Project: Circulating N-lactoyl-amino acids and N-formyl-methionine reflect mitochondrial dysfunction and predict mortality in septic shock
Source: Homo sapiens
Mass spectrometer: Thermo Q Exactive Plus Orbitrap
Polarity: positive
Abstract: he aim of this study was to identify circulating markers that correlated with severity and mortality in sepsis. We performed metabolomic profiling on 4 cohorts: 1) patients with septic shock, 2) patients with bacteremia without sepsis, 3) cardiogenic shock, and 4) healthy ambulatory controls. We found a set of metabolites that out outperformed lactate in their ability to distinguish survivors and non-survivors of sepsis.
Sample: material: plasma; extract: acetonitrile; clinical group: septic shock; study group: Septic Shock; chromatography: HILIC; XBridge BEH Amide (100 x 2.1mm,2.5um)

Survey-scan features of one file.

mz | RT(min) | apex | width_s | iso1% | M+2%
138.074 | 2.93 | 1.3e5 | 21 | - | -
306.044 | 2.93 | 1.1e5 | 16 | - | -
480.231 | 2.93 | 1.1e5 | 31 | - | -
357.178 | 2.93 | 8.7e4 | 20 | - | -
162.055 | 2.93 | 8.4e4 | 18 | - | -
270.087 | 2.93 | 7.8e4 | 25 | - | -
325.152 | 2.93 | 7.7e4 | 26 | - | -
851.335 | 2.93 | 6.9e4 | 8 | - | -
637.902 | 2.93 | 6.8e4 | 18 | - | -
305.110 | 2.93 | 6.7e4 | 15 | - | -
587.285 | 2.93 | 6.5e4 | 12 | - | -
467.347 | 2.95 | 8.1e5 | 31 | - | -
356.243 | 2.95 | 5.1e5 | 35 | - | -
168.102 | 2.95 | 4.7e5 | 11 | - | -
222.032 | 2.95 | 4.0e5 | 12 | 13 | -
122.081 | 2.95 | 3.6e5 | 33 | - | -
125.071 | 2.95 | 1.7e5 | 25 | - | -
315.134 | 2.95 | 1.6e5 | 58 | - | -
339.158 | 2.95 | 1.6e5 | 13 | - | -
460.296 | 2.95 | 1.2e5 | 20 | - | -
585.268 | 2.95 | 1.2e5 | 15 | 36 | -
477.212 | 2.95 | 1.1e5 | 15 | - | -
188.054 | 2.95 | 1.1e5 | 9 | - | -
207.105 | 2.95 | 1.0e5 | 19 | - | -
92.037 | 2.95 | 1.0e5 | 133 | - | -
617.415 | 2.95 | 1.0e5 | 9 | - | -
359.124 | 2.95 | 9.2e4 | 15 | - | -
284.061 | 2.95 | 8.5e4 | 21 | - | -
282.102 | 2.95 | 8.4e4 | 9 | - | -
283.128 | 2.95 | 8.0e4 | 24 | - | -
247.235 | 2.95 | 7.2e4 | 7 | - | -
245.186 | 2.95 | 6.9e4 | 12 | - | -
329.218 | 2.95 | 6.3e4 | 24 | - | -
150.091 | 2.97 | 4.4e5 | 12 | 11 | -
166.072 | 2.97 | 4.4e5 | 8 | - | -
719.355 | 2.97 | 1.0e5 | 12 | - | -
317.186 | 2.97 | 8.5e4 | 22 | - | -
229.125 | 2.97 | 7.5e4 | 9 | - | -
295.152 | 2.97 | 6.8e4 | 17 | - | -
219.066 | 2.97 | 6.5e4 | 7 | - | -
